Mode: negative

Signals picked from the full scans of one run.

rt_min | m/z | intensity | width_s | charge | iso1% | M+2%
16.18 | 481.325 | 1.5e2 | 9 | 1 | 39 | -
16.23 | 810.357 | 1.1e2 | 7 | - | - | -
16.24 | 901.669 | 2.8e2 | 99 | - | - | -
16.24 | 451.325 | 6.6e1 | 8 | - | - | -
16.25 | 683.498 | 1.1e3 | 18 | 1 | 49 | 16
16.26 | 808.362 | 1.3e2 | 11 | 1 | 60 | -
16.27 | 195.809 | 1.1e2 | 60 | - | - | -
16.27 | 112.984 | 7.0e1 | 29 | - | - | -
16.28 | 162.838 | 1.1e2 | 31 | - | - | -
16.29 | 903.676 | 9.5e1 | 21 | - | - | -
16.29 | 627.438 | 8.3e1 | 9 | - | - | -
16.29 | 467.321 | 7.6e1 | 5 | - | - | -
16.33 | 495.342 | 1.2e2 | 6 | 1 | 35 | -
16.34 | 810.367 | 8.6e1 | 14 | - | - | -
16.34 | 845.609 | 6.4e1 | 10 | - | - | -
16.35 | 572.422 | 1.6e3 | 16 | 1 | 41 | 9
16.35 | 808.368 | 1.1e2 | 17 | - | - | -
16.35 | 465.334 | 6.2e1 | 10 | - | - | -
16.35 | 902.670 | 1.9e2 | 30 | - | - | -
16.35 | 467.315 | 6.2e1 | 6 | - | - | -
16.36 | 200.859 | 6.0e1 | 4 | - | - | -
16.40 | 465.330 | 6.1e1 | 5 | - | - | -
16.43 | 423.324 | 1.0e2 | 5 | 1 | 44 | -
16.44 | 495.307 | 6.5e2 | 4 | 1 | 36 | -
16.44 | 197.806 | 1.4e2 | 30 | - | - | -
16.46 | 713.476 | 1.1e2 | 20 | 1 | 55 | -
16.46 | 902.664 | 1.9e2 | 7 | 1 | 52 | -
16.47 | 162.838 | 1.2e2 | 32 | - | - | -
16.49 | 199.804 | 7.4e1 | 43 | - | - | -
16.50 | 200.855 | 6.4e1 | 24 | - | - | -
16.51 | 711.490 | 1.3e2 | 10 | - | - | -
16.51 | 887.672 | 8.6e1 | 5 | - | - | -
16.51 | 873.667 | 6.8e1 | 23 | - | - | -
16.51 | 405.265 | 1.5e2 | 22 | 1 | 23 | -
16.51 | 160.841 | 1.3e2 | 21 | - | - | -
16.51 | 509.344 | 1.1e2 | 5 | - | - | -
16.51 | 481.324 | 7.1e1 | 8 | - | - | -
16.53 | 523.338 | 2.0e2 | 3 | - | - | -
16.53 | 524.348 | 7.8e1 | 5 | - | - | -
16.54 | 613.457 | 1.1e2 | 11 | - | - | -
16.55 | 655.508 | 1.1e2 | 4 | 1 | 50 | -
16.55 | 669.493 | 7.4e1 | 6 | - | - | -
16.56 | 263.165 | 7.0e1 | 10 | - | - | -
16.56 | 697.493 | 6.4e1 | 5 | - | - | -
16.58 | 451.312 | 1.5e3 | 4 | - | - | -
16.58 | 452.322 | 4.9e2 | 4 | 1 | 25 | -
16.60 | 916.674 | 6.3e1 | 8 | - | - | -
16.61 | 655.497 | 1.0e2 | 6 | - | - | -
16.62 | 467.343 | 2.1e2 | 3 | 1 | 46 | -
16.63 | 669.494 | 7.2e1 | 3 | - | - | -
16.65 | 916.686 | 6.8e1 | 9 | - | - | -
16.66 | 873.653 | 6.1e1 | 11 | - | - | -
16.67 | 509.350 | 6.1e1 | 4 | - | - | -
16.68 | 481.327 | 7.5e1 | 8 | - | - | -
16.68 | 1050.787 | 6.7e1 | 16 | 1 | 60 | -
16.68 | 200.857 | 6.0e1 | 17 | - | - | -
16.68 | 669.502 | 8.5e1 | 4 | 1 | 59 | -
16.69 | 873.668 | 7.2e1 | 11 | - | - | -
16.70 | 573.427 | 1.0e2 | 17 | - | - | -
16.73 | 685.502 | 1.2e2 | 12 | - | - | -
16.75 | 263.164 | 6.6e1 | 8 | - | - | -
16.76 | 685.493 | 9.5e1 | 8 | - | - | -
16.76 | 713.496 | 7.2e1 | 4 | - | - | -
16.78 | 888.668 | 6.9e1 | 4 | - | - | -
16.80 | 1133.844 | 6.3e1 | 6 | - | - | -
16.81 | 671.492 | 1.0e2 | 4 | 1 | 54 | -
16.83 | 815.592 | 6.3e1 | 10 | 1 | 64 | -
16.84 | 685.502 | 9.9e1 | 8 | - | - | -
16.84 | 713.498 | 9.2e1 | 7 | - | - | -
16.84 | 655.499 | 8.0e1 | 15 | 1 | 41 | -
16.84 | 929.688 | 7.0e1 | 7 | - | - | -
16.85 | 467.328 | 1.0e2 | 8 | - | - | -
16.85 | 1050.783 | 1.0e2 | 16 | - | - | -
16.85 | 671.500 | 9.8e1 | 11 | - | - | -
16.85 | 136.890 | 9.2e1 | 15 | - | - | -
16.85 | 888.679 | 8.3e1 | 27 | - | - | -
16.85 | 200.857 | 7.7e1 | 4 | - | - | -
16.86 | 903.673 | 8.9e1 | 18 | 1 | 48 | -
16.86 | 917.668 | 8.4e1 | 9 | - | - | -
16.90 | 437.336 | 6.9e2 | 4 | 1 | 35 | -
16.90 | 481.342 | 1.0e2 | 8 | - | - | -
16.91 | 263.161 | 7.2e1 | 6 | - | - | -
16.93 | 467.324 | 8.2e1 | 6 | - | - | -
16.94 | 200.859 | 6.8e1 | 4 | - | - | -
16.95 | 577.447 | 9.3e1 | 4 | 1 | 43 | -
16.98 | 791.489 | 1.2e2 | 2 | - | - | -
17.00 | 405.263 | 1.6e2 | 19 | - | - | -
17.02 | 859.591 | 7.3e1 | 10 | 1 | 67 | -
17.03 | 1049.784 | 1.4e2 | 34 | 1 | 72 | -
17.03 | 685.497 | 7.8e1 | 13 | - | - | -
17.04 | 496.342 | 9.1e1 | 5 | - | - | -
17.04 | 585.363 | 6.5e1 | 4 | - | - | -
17.05 | 465.325 | 2.5e3 | 5 | - | - | -
17.05 | 466.334 | 9.4e2 | 6 | 1 | 27 | 6
17.05 | 684.503 | 1.3e2 | 15 | - | - | -
17.05 | 888.672 | 8.2e1 | 4 | - | - | -
17.06 | 1133.832 | 7.8e1 | 16 | - | - | -
17.06 | 263.163 | 7.6e1 | 9 | - | - | -
17.06 | 452.401 | 1.4e2 | 5 | 1 | 32 | -
17.06 | 1135.833 | 8.3e1 | 25 | - | - | -
17.07 | 698.514 | 1.5e2 | 8 | - | - | -
17.07 | 1051.775 | 6.6e1 | 3 | - | - | -
17.08 | 479.311 | 6.3e2 | 3 | 1 | 32 | -
17.08 | 699.493 | 3.6e2 | 9 | 1 | 44 | 17
17.08 | 627.453 | 6.9e1 | 4 | - | - | -
17.09 | 713.494 | 7.0e1 | 17 | 1 | 49 | -
17.09 | 199.804 | 6.2e1 | 7 | - | - | -
17.11 | 1064.798 | 1.9e2 | 50 | 1 | 52 | -
17.11 | 405.265 | 1.4e2 | 10 | - | - | -
17.11 | 684.510 | 9.5e1 | 3 | - | - | -
17.11 | 1050.785 | 9.0e1 | 24 | - | - | -
17.13 | 481.325 | 7.2e2 | 6 | 1 | 33 | 7
17.15 | 917.682 | 8.9e1 | 22 | - | - | -
17.15 | 199.849 | 6.2e1 | 9 | - | - | -
17.16 | 787.529 | 1.2e2 | 6 | 1 | 56 | -
17.16 | 571.375 | 9.2e1 | 3 | - | - | -
17.17 | 572.418 | 1.5e2 | 3 | 1 | 50 | -
17.17 | 200.856 | 1.2e2 | 47 | - | - | -
17.17 | 234.816 | 6.1e1 | 7 | - | - | -
17.18 | 451.346 | 8.4e2 | 3 | - | - | -
17.18 | 452.356 | 2.9e2 | 4 | - | - | -
17.18 | 599.377 | 6.7e1 | 3 | - | - | -
17.19 | 903.666 | 7.5e1 | 7 | - | - | -
17.20 | 527.442 | 2.9e2 | 10 | 1 | 41 | -
17.20 | 1133.852 | 8.4e1 | 4 | - | - | -
17.21 | 1049.775 | 1.1e2 | 6 | - | - | -
17.21 | 698.504 | 8.5e1 | 4 | - | - | -
17.22 | 100.930 | 2.5e2 | 111 | - | - | -
17.22 | 405.262 | 1.5e2 | 4 | - | - | -
17.22 | 1135.832 | 8.3e1 | 18 | 1 | 67 | -
17.23 | 885.659 | 8.0e1 | 6 | - | - | -
17.23 | 669.517 | 8.4e2 | 8 | 1 | 52 | 16
17.24 | 115.915 | 4.4e2 | 157 | - | - | -
17.24 | 1133.830 | 7.6e1 | 4 | 1 | 91 | -
17.26 | 480.339 | 8.5e1 | 3 | - | - | -
17.26 | 685.506 | 7.5e1 | 9 | - | - | -
17.28 | 405.265 | 1.3e2 | 17 | - | - | -
17.28 | 700.500 | 7.3e1 | 3 | - | - | -
17.28 | 263.162 | 6.8e1 | 12 | - | - | -
17.29 | 199.801 | 6.7e1 | 14 | - | - | -
17.31 | 899.659 | 7.2e1 | 8 | - | - | -
17.33 | 845.606 | 6.3e1 | 8 | - | - | -
17.35 | 671.508 | 9.6e1 | 5 | - | - | -
17.36 | 684.509 | 1.0e2 | 8 | - | - | -
17.36 | 899.654 | 8.9e1 | 11 | - | - | -
17.38 | 697.510 | 4.7e2 | 9 | 1 | 47 | 33
17.39 | 1063.795 | 2.3e2 | 64 | - | - | -
17.39 | 683.498 | 2.1e2 | 18 | - | - | -
17.39 | 572.425 | 1.2e2 | 18 | - | - | -
17.39 | 1133.841 | 1.0e2 | 9 | 1 | 76 | -
17.39 | 903.678 | 9.4e1 | 14 | - | - | -
17.39 | 199.804 | 6.9e1 | 17 | - | - | -
17.39 | 700.504 | 6.2e1 | 4 | - | - | -
17.39 | 917.665 | 2.0e2 | 6 | - | - | -
17.39 | 1050.799 | 7.0e1 | 6 | - | - | -
17.39 | 199.849 | 6.2e1 | 3 | - | - | -
17.40 | 919.681 | 7.8e1 | 12 | - | - | -
17.41 | 197.807 | 1.3e2 | 61 | - | - | -
17.41 | 641.485 | 1.2e2 | 5 | - | - | -
17.41 | 573.434 | 6.4e1 | 7 | - | - | -
17.42 | 467.320 | 1.4e2 | 6 | 1 | 30 | -
17.42 | 1135.841 | 8.3e1 | 13 | - | - | -
17.42 | 919.667 | 7.9e1 | 14 | - | - | -
17.43 | 900.662 | 8.1e1 | 14 | - | - | -
17.43 | 889.670 | 7.5e1 | 25 | - | - | -
17.46 | 915.662 | 4.0e2 | 15 | 1 | 65 | 55
17.46 | 885.669 | 3.0e2 | 13 | 1 | 63 | -
17.46 | 713.504 | 8.0e1 | 14 | - | - | -
17.49 | 888.670 | 1.4e2 | 20 | - | - | -
17.49 | 873.664 | 7.0e1 | 15 | 1 | 40 | -
17.50 | 195.809 | 9.9e1 | 15 | - | - | -
17.50 | 1063.804 | 1.7e2 | 5 | - | - | -
17.51 | 134.890 | 3.8e2 | 43 | - | - | -
17.52 | 871.653 | 1.0e2 | 12 | - | - | -
17.52 | 467.321 | 9.4e1 | 15 | - | - | -
17.54 | 465.352 | 2.1e2 | 5 | 1 | 48 | -
17.54 | 1134.832 | 8.4e1 | 24 | - | - | -
17.54 | 1119.821 | 7.2e1 | 38 | - | - | -
17.55 | 872.660 | 7.2e1 | 7 | - | - | -
17.55 | 929.682 | 8.3e1 | 12 | 1 | 81 | -
17.55 | 930.665 | 6.8e1 | 8 | - | - | -
17.56 | 405.268 | 8.9e1 | 6 | - | - | -
17.57 | 669.486 | 9.2e2 | 6 | 1 | 51 | 16
17.61 | 685.514 | 3.5e2 | 7 | 1 | 50 | 17
17.61 | 223.799 | 1.0e2 | 4 | - | - | -
17.61 | 136.863 | 8.6e1 | 4 | - | - | -
17.61 | 529.420 | 1.8e2 | 7 | 1 | 33 | -
17.61 | 134.863 | 1.7e2 | 4 | - | - | -
17.61 | 123.902 | 8.2e1 | 5 | - | - | -
17.61 | 125.901 | 7.4e1 | 4 | - | - | -
17.62 | 132.867 | 1.6e2 | 10 | - | - | -
17.65 | 573.433 | 7.4e1 | 7 | - | - | -
17.66 | 917.679 | 1.0e2 | 7 | - | - | -
17.66 | 135.894 | 7.1e1 | 47 | - | - | -
17.66 | 199.850 | 6.0e1 | 18 | - | - | -
17.67 | 901.681 | 2.4e2 | 19 | - | - | -
17.68 | 700.484 | 8.8e1 | 6 | - | - | -
17.69 | 697.477 | 1.8e3 | 5 | 1 | 52 | 14
17.70 | 719.470 | 1.4e2 | 5 | 1 | 53 | -
17.70 | 1065.805 | 6.4e1 | 10 | - | - | -
17.72 | 136.889 | 2.1e2 | 48 | - | - | -
17.75 | 902.683 | 1.7e2 | 18 | - | - | -
17.75 | 465.336 | 1.7e2 | 11 | - | - | -
17.75 | 613.424 | 1.3e2 | 8 | 1 | 48 | -
17.75 | 655.498 | 7.2e1 | 7 | - | - | -
17.76 | 134.888 | 4.4e2 | 10 | - | - | -
17.76 | 465.331 | 1.6e2 | 5 | 1 | 38 | -
17.76 | 572.428 | 1.4e2 | 15 | - | - | -
17.76 | 1064.801 | 1.2e2 | 9 | - | - | -
17.76 | 1133.829 | 1.0e2 | 7 | - | - | -
17.77 | 683.500 | 1.8e2 | 5 | - | - | -
17.78 | 888.682 | 2.2e2 | 10 | 1 | 41 | -
17.78 | 234.817 | 7.0e1 | 6 | - | - | -
17.78 | 1135.823 | 6.1e1 | 9 | - | - | -
17.82 | 102.909 | 4.8e2 | 2 | 1 | 13 | -
17.82 | 140.866 | 4.7e2 | 2 | - | - | -
17.82 | 114.937 | 1.5e2 | 3 | - | - | -
17.82 | 782.519 | 1.5e2 | 3 | - | - | -
17.82 | 137.874 | 1.4e2 | 2 | - | - | -
17.82 | 112.984 | 1.3e2 | 95 | - | - | -
17.83 | 174.826 | 6.0e2 | 3 | - | - | -
17.83 | 624.579 | 2.7e2 | 2 | - | - | -
17.83 | 327.757 | 1.5e2 | 2 | - | - | -
17.83 | 176.827 | 2.1e2 | 3 | - | - | -
17.84 | 115.921 | 6.8e1 | 4 | - | - | -
17.85 | 141.868 | 9.2e1 | 6 | - | - | -
17.85 | 302.706 | 8.7e1 | 5 | - | - | -
17.86 | 193.816 | 1.7e2 | 4 | - | - | -
17.86 | 241.795 | 1.1e2 | 4 | - | - | -
17.86 | 269.740 | 8.7e1 | 4 | - | - | -
17.86 | 161.845 | 8.4e1 | 4 | - | - | -
17.86 | 196.811 | 7.0e1 | 3 | - | - | -
17.87 | 195.796 | 1.1e3 | 2 | - | - | -
17.87 | 164.832 | 5.3e2 | 3 | - | - | -
17.87 | 201.801 | 3.3e2 | 4 | - | - | -
17.87 | 158.845 | 1.9e2 | 3 | - | - | -
17.87 | 267.741 | 9.2e1 | 3 | - | - | -
17.87 | 198.812 | 7.7e1 | 3 | - | - | -
17.89 | 304.703 | 7.1e1 | 5 | - | - | -
17.90 | 279.764 | 6.7e1 | 3 | - | - | -
17.91 | 125.872 | 1.6e2 | 8 | - | - | -
17.91 | 126.881 | 1.1e2 | 9 | - | - | -
17.91 | 128.877 | 7.5e1 | 6 | - | - | -
17.92 | 127.870 | 1.2e2 | 8 | - | - | -
17.94 | 136.869 | 6.3e1 | 8 | - | - | -
17.94 | 297.824 | 6.0e1 | 10 | - | - | -
17.95 | 172.829 | 1.0e2 | 4 | - | - | -
17.97 | 180.898 | 7.5e1 | 5 | - | - | -
17.98 | 136.909 | 7.0e1 | 9 | - | - | -
18.00 | 173.869 | 7.5e1 | 20 | - | - | -
18.02 | 190.925 | 1.0e2 | 8 | - | - | -
18.02 | 263.864 | 8.3e1 | 18 | - | - | -
18.02 | 307.853 | 8.2e1 | 8 | - | - | -
18.04 | 217.860 | 7.4e1 | 17 | - | - | -
18.05 | 262.857 | 6.9e1 | 13 | - | - | -
18.05 | 180.897 | 5.9e1 | 4 | - | - | -
18.05 | 102.948 | 1.1e2 | 24 | - | - | -
18.06 | 146.937 | 8.7e1 | 19 | - | - | -
18.16 | 190.927 | 7.6e1 | 13 | - | - | -
18.30 | 137.008 | 6.3e1 | 39 | - | - | -
